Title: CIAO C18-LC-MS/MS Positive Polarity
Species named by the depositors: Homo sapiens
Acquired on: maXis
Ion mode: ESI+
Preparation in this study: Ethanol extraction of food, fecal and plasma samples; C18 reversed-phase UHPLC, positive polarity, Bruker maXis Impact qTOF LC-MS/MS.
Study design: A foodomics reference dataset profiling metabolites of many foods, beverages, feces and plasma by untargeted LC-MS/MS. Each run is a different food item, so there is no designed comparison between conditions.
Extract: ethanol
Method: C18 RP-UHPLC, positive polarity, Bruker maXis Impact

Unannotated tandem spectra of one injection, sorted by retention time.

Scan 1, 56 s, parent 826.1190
strong (>30%): 188.070 622.028
medium (5-30%): 205.097 209.076 623.033 644.009
weak (<5%): 146.065 189.072 206.104 540.009

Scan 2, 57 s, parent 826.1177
strong (>30%): 188.070 622.029
medium (5-30%): 205.096 623.034
weak (<5%): 189.077 206.096 209.077 540.009 624.035 644.009

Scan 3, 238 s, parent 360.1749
strong (>30%): 360.172
medium (5-30%): 97.064 99.044 126.042 139.005 207.047 209.078 233.069 335.651 347.170

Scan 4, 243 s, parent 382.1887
strong (>30%): 382.189
medium (5-30%): 87.046 89.058 97.065 123.080 138.057 195.098 209.077 347.169 349.180

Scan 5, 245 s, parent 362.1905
strong (>30%): 87.042 123.040 133.085 139.008 362.187
medium (5-30%): 112.991 123.080 149.028 161.094 225.047

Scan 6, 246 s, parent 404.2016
strong (>30%): 404.201
medium (5-30%): 99.044 305.157 391.194 401.190 401.695
weak (<5%): 89.059 123.041 347.162 349.182

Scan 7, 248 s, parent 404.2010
strong (>30%): 404.201
medium (5-30%): 99.045 111.042 123.042 123.080 197.041 197.078 255.118 347.167 391.190

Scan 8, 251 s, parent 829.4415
strong (>30%): 829.439
weak (<5%): 177.111 255.121 329.102 433.193

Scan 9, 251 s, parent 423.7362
strong (>30%): 123.041 123.080 180.100 223.095 233.070 251.124 305.161 331.177 391.189 419.230

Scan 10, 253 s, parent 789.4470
strong (>30%): 789.447
medium (5-30%): 786.420
weak (<5%): 123.040 181.080 223.093 341.125 401.181 413.172 457.206 785.422

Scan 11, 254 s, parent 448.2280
strong (>30%): 448.228
medium (5-30%): 89.060 445.219 445.723
weak (<5%): 99.044 233.071 347.164 391.187 435.225 437.235

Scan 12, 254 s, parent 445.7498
strong (>30%): 89.060 123.042 123.081 133.089 209.080 223.091 225.073 295.152 331.169 391.195

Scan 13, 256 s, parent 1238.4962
strong (>30%): 611.242 740.284 741.285 869.326 926.352 1073.415
medium (5-30%): 497.200 870.326 927.353 1074.420

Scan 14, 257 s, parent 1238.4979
strong (>30%): 497.201 611.245 740.288 741.286 869.328 926.349 1073.422
medium (5-30%): 909.324 927.348 1074.422

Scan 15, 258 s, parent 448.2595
strong (>30%): 89.059 111.043 133.086
medium (5-30%): 97.065 121.062 155.071 163.028 174.071 233.069 393.209

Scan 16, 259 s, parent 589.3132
strong (>30%): 589.311
medium (5-30%): 89.059 133.086 586.301 586.803 587.306
weak (<5%): 155.071 177.113 393.212 437.237

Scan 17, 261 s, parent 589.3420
strong (>30%): 89.060 133.085 177.111 333.061
medium (5-30%): 87.046 95.049 111.043 137.058 155.069 586.306

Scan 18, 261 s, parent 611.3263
strong (>30%): 611.325
medium (5-30%): 89.060 133.085 608.316 608.817 609.318
weak (<5%): 177.111 311.079 333.062 393.209

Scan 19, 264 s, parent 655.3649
strong (>30%): 133.085 652.342 652.842 653.346
medium (5-30%): 89.060 177.111 287.147 305.156 437.235 653.850

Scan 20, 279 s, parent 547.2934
strong (>30%): 89.059 123.040 133.084 177.111 437.236 481.258 525.291 545.284 545.620 547.289

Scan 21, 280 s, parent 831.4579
strong (>30%): 831.456
medium (5-30%): 89.059 133.086 828.448 828.946 829.445
weak (<5%): 177.113 305.156 525.288 569.314

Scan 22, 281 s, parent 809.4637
strong (>30%): 89.059 133.086
medium (5-30%): 137.057 155.067 177.112 221.133 331.173 349.181 569.306 806.425

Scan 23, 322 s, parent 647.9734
strong (>30%): 372.821
medium (5-30%): 72.081 123.042 137.056 179.105 187.074 255.118 295.150 472.301 647.972

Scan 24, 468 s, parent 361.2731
strong (>30%): 361.272
medium (5-30%): 97.065 101.061 109.065 111.082 113.060 115.077 121.102 123.080 125.097

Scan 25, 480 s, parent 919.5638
strong (>30%): 309.281 919.558
medium (5-30%): 113.059 123.041 133.086 137.058 237.111 267.120 310.285 917.463

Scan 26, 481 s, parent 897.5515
strong (>30%): 309.281 897.546
medium (5-30%): 89.059 123.043 133.086 177.112 310.283 894.537 895.039 895.538

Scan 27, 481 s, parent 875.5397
strong (>30%): 309.281 875.533
medium (5-30%): 89.061 123.080 133.086 137.057 177.112 184.074 211.095 310.283

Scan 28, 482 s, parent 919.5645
strong (>30%): 309.282 919.560
medium (5-30%): 89.060 123.042 133.086 310.284 917.056
weak (<5%): 123.081 177.114 221.115

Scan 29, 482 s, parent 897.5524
strong (>30%): 309.281 897.546
medium (5-30%): 89.060 133.086 177.112 181.086 310.284
weak (<5%): 237.110 419.229 895.043

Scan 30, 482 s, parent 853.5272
strong (>30%): 309.282 853.521
medium (5-30%): 89.061 133.087 177.113 211.094 310.284 851.013
weak (<5%): 137.058 271.118

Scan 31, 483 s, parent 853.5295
strong (>30%): 309.281 853.520
medium (5-30%): 89.060 131.071 133.087 177.112 184.074 209.078 310.284
weak (<5%): 850.515

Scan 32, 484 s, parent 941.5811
strong (>30%): 309.281 941.575
medium (5-30%): 133.086 137.059 177.112 310.286 939.210
weak (<5%): 195.102 939.074 939.567

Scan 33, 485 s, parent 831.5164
strong (>30%): 309.281 831.506
medium (5-30%): 89.060 133.086 177.114 184.075 310.285 828.999
weak (<5%): 123.081 137.058

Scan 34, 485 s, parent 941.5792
strong (>30%): 309.282 941.573
medium (5-30%): 89.060 123.043 133.086 177.113 181.083 184.073 310.285 939.210

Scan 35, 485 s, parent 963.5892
strong (>30%): 309.281 963.587
medium (5-30%): 89.062 123.041 133.088 177.113 179.107 197.079 310.284 897.550

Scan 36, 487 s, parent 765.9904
strong (>30%): 184.074 309.281
medium (5-30%): 133.086 185.078 186.080 310.285 762.601
weak (<5%): 89.060 123.042 193.084

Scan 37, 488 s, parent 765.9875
strong (>30%): 184.074 309.281
medium (5-30%): 133.085 185.077 186.078 310.284 762.601
weak (<5%): 89.061 123.043 177.113

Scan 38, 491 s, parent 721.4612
strong (>30%): 184.074 309.280
medium (5-30%): 123.041 133.086 137.058 181.084 197.081 255.122 310.283 403.195

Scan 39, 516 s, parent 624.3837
strong (>30%): 622.035
medium (5-30%): 540.012
weak (<5%): 393.973 413.981 415.977 455.991 475.998 477.993 558.022 624.382

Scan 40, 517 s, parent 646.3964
strong (>30%): 123.041 123.080 197.079 255.120 309.281 329.161 646.396
medium (5-30%): 195.100 209.078 237.112

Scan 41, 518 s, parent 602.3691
strong (>30%): 602.368
medium (5-30%): 123.041 123.082 181.084 209.080 255.121 309.282 310.285 329.159 341.161

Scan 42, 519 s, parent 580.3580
strong (>30%): 580.356
medium (5-30%): 123.042 123.082 223.096 293.134 309.280 310.285 337.166
weak (<5%): 181.085 209.080

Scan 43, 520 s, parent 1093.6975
strong (>30%): 1093.696
medium (5-30%): 184.074
weak (<5%): 123.081 137.057 181.084 197.080 295.158 309.281 310.282 760.586

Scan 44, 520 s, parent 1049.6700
strong (>30%): 1049.670
weak (<5%): 123.043 123.080 181.085 184.075 295.155 309.281 310.285 622.031 782.575

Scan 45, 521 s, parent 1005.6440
strong (>30%): 1005.643
weak (<5%): 99.045 123.045 123.082 184.075 197.079 211.095 255.120 309.278 310.284

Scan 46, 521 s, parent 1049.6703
strong (>30%): 1049.672
medium (5-30%): 309.282
weak (<5%): 97.066 137.059 181.085 184.074 197.078 253.106 267.121 310.284

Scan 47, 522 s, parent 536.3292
strong (>30%): 123.042 309.280 536.329
medium (5-30%): 137.058 181.085 193.083 195.101 197.081 310.284 533.383

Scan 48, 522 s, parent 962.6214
strong (>30%): 962.619
weak (<5%): 97.065 123.043 123.082 137.057 195.102 197.080 209.079 253.105 311.150

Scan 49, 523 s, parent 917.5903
strong (>30%): 917.591
weak (<5%): 97.065 123.043 123.082 181.085 195.101 197.080 209.081 237.115 309.280

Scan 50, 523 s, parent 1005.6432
strong (>30%): 1005.645
medium (5-30%): 309.282
weak (<5%): 123.042 123.082 137.058 184.072 197.080 269.139 310.284 311.149

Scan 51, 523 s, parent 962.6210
strong (>30%): 962.622
medium (5-30%): 309.280
weak (<5%): 123.043 123.081 184.074 193.084 237.113 253.144 310.289 960.694

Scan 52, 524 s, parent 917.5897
strong (>30%): 917.591
weak (<5%): 123.043 137.058 181.085 195.103 197.080 209.082 309.282 310.283 915.465

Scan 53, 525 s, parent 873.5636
strong (>30%): 873.565
weak (<5%): 123.042 137.057 184.074 209.081 251.125 255.122 309.284 441.211 455.224

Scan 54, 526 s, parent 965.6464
strong (>30%): 965.648
medium (5-30%): 961.611 962.623 963.621
weak (<5%): 123.042 123.082 197.079 251.127 309.280 310.285

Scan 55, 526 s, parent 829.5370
strong (>30%): 829.535
medium (5-30%): 184.075
weak (<5%): 123.042 137.059 197.080 223.097 237.112 255.124 425.217 649.519

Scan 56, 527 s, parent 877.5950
strong (>30%): 877.594
medium (5-30%): 874.565
weak (<5%): 123.043 137.058 184.074 197.078 309.281 310.283 873.562 875.569

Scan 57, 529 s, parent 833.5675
strong (>30%): 184.074 833.567
weak (<5%): 125.001 146.982 185.078 197.081 310.285 829.538 830.536 831.534

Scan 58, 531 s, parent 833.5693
strong (>30%): 184.074 833.567
medium (5-30%): 830.540
weak (<5%): 123.042 185.077 197.080 255.124 649.524 829.546 831.544

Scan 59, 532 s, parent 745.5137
strong (>30%): 184.074 745.513
medium (5-30%): 185.078
weak (<5%): 123.042 125.001 137.057 209.079 255.125 385.187 387.199

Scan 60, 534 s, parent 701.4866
strong (>30%): 701.487
medium (5-30%): 123.043 181.085 184.074 195.100 197.078 209.080 255.122 329.161 387.203

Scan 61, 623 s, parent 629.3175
strong (>30%): 123.042 123.081 137.057 181.084 197.078 255.120 313.162 323.147 329.157 627.534

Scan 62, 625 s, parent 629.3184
strong (>30%): 123.042 181.084 197.080 209.079 255.118 313.164 323.148 325.164 329.158 627.536

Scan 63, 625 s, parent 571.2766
strong (>30%): 123.041 123.081 181.082 197.079 209.078 223.094 237.109 255.120 313.162 329.158

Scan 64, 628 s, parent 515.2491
strong (>30%): 123.041 123.079 181.084 183.062 195.099 197.079 209.080 211.095 237.110 255.121

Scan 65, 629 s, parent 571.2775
strong (>30%): 123.042 123.080 137.056 181.084 195.099 197.079 209.078 255.121 313.162 329.158

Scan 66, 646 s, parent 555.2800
strong (>30%): 97.065 123.041 123.081 124.086 181.084 195.099 209.079 237.111 251.125 295.154

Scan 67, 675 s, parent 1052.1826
strong (>30%): 309.279 1052.183
medium (5-30%): 310.284 622.029
weak (<5%): 89.059 111.082 133.086 177.112 283.267 1049.709

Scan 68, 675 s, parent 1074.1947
strong (>30%): 309.279 1074.194
medium (5-30%): 310.282
weak (<5%): 113.059 123.081 133.083 269.139 311.284 569.313 622.038

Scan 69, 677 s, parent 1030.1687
strong (>30%): 309.279 1030.167
medium (5-30%): 310.284
weak (<5%): 89.059 123.041 123.080 133.088 283.264 569.312 622.032

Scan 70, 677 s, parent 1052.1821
strong (>30%): 309.279 1052.180
medium (5-30%): 310.285 622.033
weak (<5%): 123.081 133.086 569.317 613.428 1049.198 1049.711

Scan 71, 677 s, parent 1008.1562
strong (>30%): 309.280 1008.155
medium (5-30%): 310.282 622.031
weak (<5%): 89.061 97.064 133.086 177.114 255.118 311.284

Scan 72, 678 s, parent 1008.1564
strong (>30%): 309.279 1008.156
medium (5-30%): 310.283 622.031
weak (<5%): 89.060 133.085 177.113 283.267 569.320 1005.665

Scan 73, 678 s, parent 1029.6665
strong (>30%): 309.280 1029.667
medium (5-30%): 133.086 310.283
weak (<5%): 89.059 481.260 569.314 622.032 1027.204 1027.697

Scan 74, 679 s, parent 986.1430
strong (>30%): 309.280 986.143
medium (5-30%): 310.281
weak (<5%): 97.066 133.086 137.057 181.084 481.258 613.350 983.157

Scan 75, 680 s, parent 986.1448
strong (>30%): 309.280 986.141
medium (5-30%): 310.282
weak (<5%): 89.058 123.081 133.087 177.110 569.308 622.035 983.532

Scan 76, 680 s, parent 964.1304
strong (>30%): 309.280 964.128
medium (5-30%): 310.285 622.026
weak (<5%): 89.060 97.064 123.040 123.080 133.085 197.078

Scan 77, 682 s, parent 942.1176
strong (>30%): 309.279 942.114
medium (5-30%): 310.282
weak (<5%): 97.066 109.101 123.081 133.085 211.094 255.119 622.032

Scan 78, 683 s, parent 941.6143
strong (>30%): 309.280 941.613
medium (5-30%): 310.282
weak (<5%): 99.044 123.042 133.086 137.058 267.118 525.294 622.042

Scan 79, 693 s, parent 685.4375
strong (>30%): 685.439
medium (5-30%): 123.042 123.081 255.120 329.157
weak (<5%): 124.086 195.100 197.081 209.078 341.160

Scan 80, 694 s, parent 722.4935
strong (>30%): 495.268 551.330 552.334 607.393 608.397 663.457
medium (5-30%): 439.205 496.271 664.460 685.436

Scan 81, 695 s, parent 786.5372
strong (>30%): 124.087 184.074
medium (5-30%): 185.076 495.270 551.332 552.334 607.392 608.396 663.455 664.466

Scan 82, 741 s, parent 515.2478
strong (>30%): 123.042 181.083 193.083 197.079 209.079 237.110 255.120
medium (5-30%): 183.064 195.100 223.093

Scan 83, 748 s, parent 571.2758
strong (>30%): 123.041 137.056 181.083 183.063 195.098 197.078 209.079 255.122 267.119 329.158

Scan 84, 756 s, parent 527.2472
strong (>30%): 123.041 137.057 181.084 195.099 197.079 209.079 223.093 237.111 267.121 281.135

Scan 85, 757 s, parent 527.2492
strong (>30%): 123.041 137.058 181.083 195.099 197.079 209.078 223.094 237.109 255.122 267.121

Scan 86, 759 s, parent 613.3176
strong (>30%): 123.041 181.083 195.098 209.078 255.121 295.151 311.147 313.163 329.159 341.160

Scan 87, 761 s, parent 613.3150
strong (>30%): 123.041 137.057 181.083 195.099 197.079 209.078 237.110 255.120 311.148 329.157

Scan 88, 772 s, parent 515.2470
strong (>30%): 123.041 137.057 181.083 183.062 195.098 197.078 209.079 223.094 237.109 255.120

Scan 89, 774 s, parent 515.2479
strong (>30%): 123.041 137.057 181.083 195.099 197.078 209.079 237.108 255.119 325.160
medium (5-30%): 183.061

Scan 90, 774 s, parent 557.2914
strong (>30%): 123.041 137.057 181.084 183.063 195.098 197.079 209.078 237.109 255.118 557.289

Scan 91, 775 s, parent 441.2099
strong (>30%): 123.041 177.090 181.084 183.062 193.086 195.099 197.080 209.077 237.110 255.120

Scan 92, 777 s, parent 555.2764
strong (>30%): 123.041 137.056 181.083 193.082 195.098 209.077 237.109 255.120 295.150 309.168

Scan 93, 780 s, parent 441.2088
strong (>30%): 123.041 181.083 183.062 193.083 195.098 197.077 209.079 237.110 255.119 439.231

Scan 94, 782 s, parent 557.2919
strong (>30%): 123.041 179.066 181.083 195.099 197.077 209.078 223.093 251.126 255.119 311.146

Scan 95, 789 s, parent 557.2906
strong (>30%): 123.041 181.083 195.098 197.077 209.078 223.094 237.111 255.120 295.151 555.312
